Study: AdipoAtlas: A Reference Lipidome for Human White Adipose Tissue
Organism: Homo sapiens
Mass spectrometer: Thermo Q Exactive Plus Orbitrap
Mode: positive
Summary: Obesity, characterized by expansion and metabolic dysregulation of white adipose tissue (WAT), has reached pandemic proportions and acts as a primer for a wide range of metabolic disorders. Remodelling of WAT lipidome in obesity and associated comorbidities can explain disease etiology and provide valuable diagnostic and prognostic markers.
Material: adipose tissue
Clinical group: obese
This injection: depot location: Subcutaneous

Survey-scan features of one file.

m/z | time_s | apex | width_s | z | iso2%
231.116 | 923 | 7.1e6 | 431 | - | -
216.085 | 926 | 8.5e6 | 8 | - | -
144.982 | 928 | 8.7e6 | 5 | - | -
689.559 | 929 | 1.4e7 | 14 | 1 | 9
144.982 | 930 | 8.7e6 | 5 | - | -
806.569 | 931 | 5.9e6 | 17 | 1 | -
216.085 | 934 | 7.6e6 | 4 | - | -
144.982 | 937 | 8.7e6 | 7 | - | -
216.085 | 940 | 8.8e6 | 5 | - | -
144.982 | 940 | 8.5e6 | 3 | - | -
780.553 | 942 | 1.4e7 | 13 | 1 | -
100.076 | 946 | 6.2e6 | 27 | - | -
158.027 | 947 | 1.4e7 | 8 | - | -
216.085 | 951 | 9.0e6 | 11 | - | -
430.381 | 952 | 2.9e7 | 11 | - | -
431.388 | 954 | 2.7e7 | 10 | 1 | -
158.027 | 954 | 1.5e7 | 6 | - | -
429.373 | 954 | 1.3e7 | 11 | - | -
165.091 | 956 | 5.9e6 | 12 | 1 | -
144.982 | 957 | 8.6e6 | 5 | - | -
144.982 | 958 | 9.1e6 | 3 | - | -
756.553 | 964 | 1.2e7 | 21 | 1 | 11
570.547 | 964 | 1.1e7 | 5 | 1 | 7
744.553 | 964 | 7.9e6 | 9 | 1 | -
369.351 | 965 | 1.4e7 | 12 | 1 | 4
184.073 | 970 | 1.5e7 | 5 | - | -
536.504 | 970 | 9.0e6 | 11 | - | -
725.556 | 973 | 7.9e7 | 13 | 1 | 9
703.575 | 974 | 4.6e8 | 13 | 1 | 10
806.569 | 974 | 5.5e7 | 12 | 1 | 13
184.073 | 974 | 2.1e7 | 7 | 1 | -
764.558 | 974 | 1.6e7 | 13 | 1 | 10
1406.142 | 974 | 1.2e7 | 8 | 1 | 41
158.027 | 975 | 1.3e7 | 3 | - | -
144.982 | 977 | 8.2e6 | 42 | - | -
158.027 | 979 | 1.3e7 | 3 | - | -
738.646 | 981 | 3.3e7 | 13 | 1 | 10
216.085 | 982 | 9.0e6 | 7 | - | -
158.027 | 982 | 1.4e7 | 24 | - | -
100.076 | 984 | 7.1e6 | 28 | - | -
706.538 | 985 | 3.6e7 | 13 | 1 | 9
754.535 | 987 | 7.3e6 | 14 | - | -
729.590 | 987 | 2.2e7 | 12 | 1 | 11
734.559 | 988 | 1.6e7 | 13 | 1 | 3
100.076 | 988 | 6.1e6 | 4 | - | -
732.553 | 989 | 1.5e8 | 13 | - | -
733.556 | 992 | 6.4e7 | 13 | - | -
216.085 | 993 | 9.2e6 | 9 | - | -
100.076 | 993 | 6.0e6 | 3 | - | -
782.569 | 994 | 3.1e8 | 12 | 1 | 13
808.584 | 994 | 6.0e7 | 13 | 1 | 14
804.550 | 994 | 1.6e7 | 12 | 1 | 10
216.085 | 996 | 8.8e6 | 5 | - | -
100.076 | 998 | 7.5e6 | 8 | - | -
556.530 | 1002 | 1.5e7 | 10 | 1 | 9
758.569 | 1006 | 5.7e8 | 13 | 1 | 12
785.588 | 1006 | 4.3e7 | 15 | - | -
790.573 | 1006 | 1.0e7 | 13 | 1 | 11
705.590 | 1011 | 1.9e7 | 12 | 1 | 10
780.550 | 1011 | 2.5e7 | 19 | 1 | -
216.085 | 1014 | 9.4e6 | 33 | - | -
158.027 | 1019 | 1.5e7 | 12 | 1 | -
144.982 | 1021 | 7.0e6 | 12 | - | -
158.027 | 1024 | 1.4e7 | 4 | 1 | -
775.594 | 1025 | 1.2e7 | 18 | 1 | -
690.543 | 1025 | 7.7e6 | 13 | 1 | 9
717.590 | 1025 | 7.5e6 | 12 | 1 | 10
680.480 | 1026 | 1.4e7 | 9 | 1 | -
100.076 | 1026 | 6.9e6 | 3 | - | -
556.493 | 1026 | 6.7e6 | 14 | 1 | 7
663.453 | 1026 | 5.9e7 | 10 | - | -
755.619 | 1026 | 2.2e7 | 12 | 1 | -
665.460 | 1026 | 6.4e6 | 10 | 1 | -
753.613 | 1028 | 2.1e8 | 13 | 1 | -
664.457 | 1028 | 2.8e7 | 10 | - | -
786.591 | 1028 | 1.1e7 | 17 | 1 | 4
720.553 | 1028 | 9.2e6 | 12 | 1 | -
100.076 | 1028 | 6.5e6 | 6 | - | -
784.584 | 1029 | 8.5e7 | 16 | - | -
752.607 | 1029 | 1.3e7 | 13 | - | -
810.601 | 1029 | 1.1e7 | 15 | 1 | 15
158.027 | 1031 | 1.4e7 | 3 | - | -
766.574 | 1033 | 2.0e8 | 13 | 1 | 12
792.589 | 1033 | 5.0e7 | 13 | 1 | 14
746.569 | 1033 | 1.3e7 | 13 | 1 | 12
716.558 | 1033 | 1.3e7 | 16 | 1 | -
788.556 | 1033 | 1.2e7 | 14 | 1 | 12
100.076 | 1035 | 9.0e6 | 10 | - | -
158.027 | 1038 | 1.4e7 | 9 | 1 | 5
216.085 | 1038 | 9.3e6 | 15 | - | -
582.509 | 1042 | 7.5e6 | 18 | 1 | -
794.605 | 1044 | 3.5e7 | 14 | 1 | 13
724.527 | 1044 | 2.9e7 | 10 | 1 | 11
750.543 | 1044 | 1.1e7 | 11 | - | -
100.076 | 1044 | 6.4e6 | 21 | - | -
742.574 | 1048 | 1.1e8 | 15 | 1 | 11
768.590 | 1048 | 5.5e7 | 15 | 1 | 12
608.525 | 1048 | 7.9e6 | 12 | - | -
158.027 | 1049 | 1.5e7 | 7 | 1 | -
764.556 | 1051 | 9.5e6 | 17 | 1 | -
538.519 | 1052 | 1.0e7 | 10 | - | -
144.982 | 1052 | 7.2e6 | 39 | - | -
772.584 | 1052 | 7.1e6 | 16 | 1 | -
790.572 | 1052 | 6.3e6 | 19 | 1 | -
216.085 | 1055 | 9.3e6 | 10 | - | -
158.027 | 1057 | 1.5e7 | 10 | - | -
590.512 | 1058 | 7.2e6 | 7 | 1 | -
834.600 | 1060 | 1.4e7 | 9 | 1 | 15
568.530 | 1060 | 8.7e6 | 10 | 1 | 9
770.606 | 1061 | 1.6e7 | 10 | 1 | 12
550.519 | 1061 | 8.4e6 | 10 | 1 | 7
216.085 | 1063 | 9.5e6 | 4 | - | -
744.590 | 1064 | 2.9e7 | 11 | 1 | 11
100.076 | 1065 | 6.1e6 | 5 | - | -
731.606 | 1066 | 5.8e7 | 12 | 1 | 10
184.073 | 1066 | 8.4e6 | 5 | - | -
100.076 | 1068 | 6.1e6 | 2 | - | -
760.584 | 1070 | 6.3e8 | 13 | 1 | 12
734.569 | 1070 | 1.7e8 | 14 | 1 | 11
782.566 | 1070 | 1.6e7 | 25 | 1 | 10
184.073 | 1070 | 1.1e7 | 10 | 1 | -
158.027 | 1071 | 1.5e7 | 11 | - | -
216.085 | 1075 | 9.1e6 | 12 | - | -
757.621 | 1077 | 1.2e7 | 15 | 1 | 11
810.600 | 1081 | 1.4e8 | 13 | 1 | 13
832.582 | 1081 | 7.1e6 | 11 | - | -
836.615 | 1081 | 6.8e6 | 12 | 1 | -
158.027 | 1081 | 1.3e7 | 2 | - | -
100.076 | 1084 | 6.8e6 | 8 | - | -
158.027 | 1088 | 1.5e7 | 8 | - | -
216.085 | 1088 | 9.7e6 | 7 | - | -
768.553 | 1090 | 9.8e6 | 11 | - | -
786.600 | 1092 | 2.8e8 | 15 | 1 | 13
158.027 | 1098 | 1.7e7 | 11 | - | -
808.582 | 1099 | 2.4e7 | 15 | 1 | -
100.076 | 1099 | 6.8e6 | 21 | - | -
589.480 | 1104 | 3.1e7 | 10 | 1 | 7
523.472 | 1104 | 1.3e7 | 10 | 1 | -
563.465 | 1104 | 8.9e6 | 10 | 1 | 7
549.488 | 1105 | 3.0e7 | 9 | 1 | 7
558.509 | 1105 | 1.2e7 | 10 | 1 | 8
584.525 | 1106 | 5.1e7 | 10 | 1 | -
660.556 | 1106 | 6.2e6 | 10 | 1 | 11
158.027 | 1108 | 1.5e7 | 5 | - | -
550.556 | 1110 | 7.3e6 | 11 | 1 | 8
144.982 | 1110 | 6.9e6 | 24 | - | -
746.596 | 1110 | 5.9e6 | 11 | - | -
216.085 | 1113 | 1.0e7 | 30 | - | -
766.572 | 1115 | 6.8e6 | 13 | 1 | -
744.590 | 1115 | 5.8e7 | 16 | 1 | -
718.574 | 1115 | 4.1e7 | 15 | 1 | 10
812.616 | 1115 | 3.4e7 | 15 | 1 | 14
774.600 | 1115 | 7.8e6 | 17 | 1 | 14
794.605 | 1118 | 2.7e7 | 15 | 1 | 12
702.543 | 1118 | 6.6e6 | 11 | 1 | -
610.540 | 1120 | 8.1e7 | 10 | 1 | -
615.496 | 1120 | 3.9e7 | 13 | 1 | 9
641.511 | 1120 | 2.2e7 | 12 | 1 | 10
575.503 | 1120 | 2.1e7 | 10 | 1 | -
601.519 | 1120 | 8.3e6 | 9 | 1 | 9
636.556 | 1122 | 4.7e7 | 9 | 1 | -
753.562 | 1122 | 7.9e6 | 11 | 1 | 6
752.558 | 1124 | 1.8e7 | 10 | - | -
158.027 | 1124 | 1.5e7 | 5 | - | -
772.622 | 1125 | 6.9e6 | 16 | 1 | 13
158.027 | 1127 | 1.5e7 | 11 | - | -
216.085 | 1127 | 1.1e7 | 7 | - | -
746.606 | 1131 | 2.3e7 | 20 | 1 | 13
770.605 | 1131 | 1.6e7 | 19 | - | -
720.590 | 1132 | 1.4e7 | 18 | - | -
796.621 | 1132 | 8.2e6 | 20 | - | -
771.609 | 1132 | 8.1e6 | 18 | - | -
100.076 | 1132 | 8.1e6 | 40 | - | -
144.982 | 1134 | 7.4e6 | 66 | - | -
216.085 | 1135 | 1.0e7 | 12 | - | -
833.650 | 1141 | 1.1e7 | 11 | 1 | 14
216.085 | 1142 | 1.0e7 | 5 | - | -
811.668 | 1144 | 4.2e7 | 13 | 1 | 14
216.085 | 1147 | 1.0e7 | 9 | - | -
158.027 | 1147 | 1.7e7 | 17 | 1 | 5
759.637 | 1150 | 4.2e7 | 12 | 1 | 11
781.619 | 1150 | 7.3e6 | 15 | 1 | 10
788.616 | 1153 | 1.2e8 | 15 | 1 | 13
762.600 | 1153 | 1.8e7 | 15 | 1 | -
810.598 | 1153 | 1.2e7 | 19 | 1 | 11
158.027 | 1155 | 1.7e7 | 3 | - | -
785.653 | 1156 | 2.4e7 | 15 | 1 | -
158.027 | 1159 | 1.5e7 | 5 | - | -
216.085 | 1162 | 9.8e6 | 4 | - | -
158.027 | 1166 | 1.6e7 | 17 | - | -
216.085 | 1166 | 1.0e7 | 17 | 1 | -
577.519 | 1177 | 7.8e7 | 10 | 1 | 8
603.534 | 1177 | 2.3e7 | 10 | 1 | 12
606.544 | 1177 | 1.6e7 | 9 | 1 | -
662.571 | 1177 | 6.8e6 | 9 | 1 | 10
612.556 | 1177 | 1.5e8 | 10 | 1 | 9
638.571 | 1177 | 8.1e7 | 10 | 1 | 11
641.581 | 1177 | 5.2e7 | 10 | 1 | 9
617.511 | 1177 | 5.0e7 | 15 | 1 | 9
643.527 | 1177 | 2.5e7 | 14 | 1 | 13
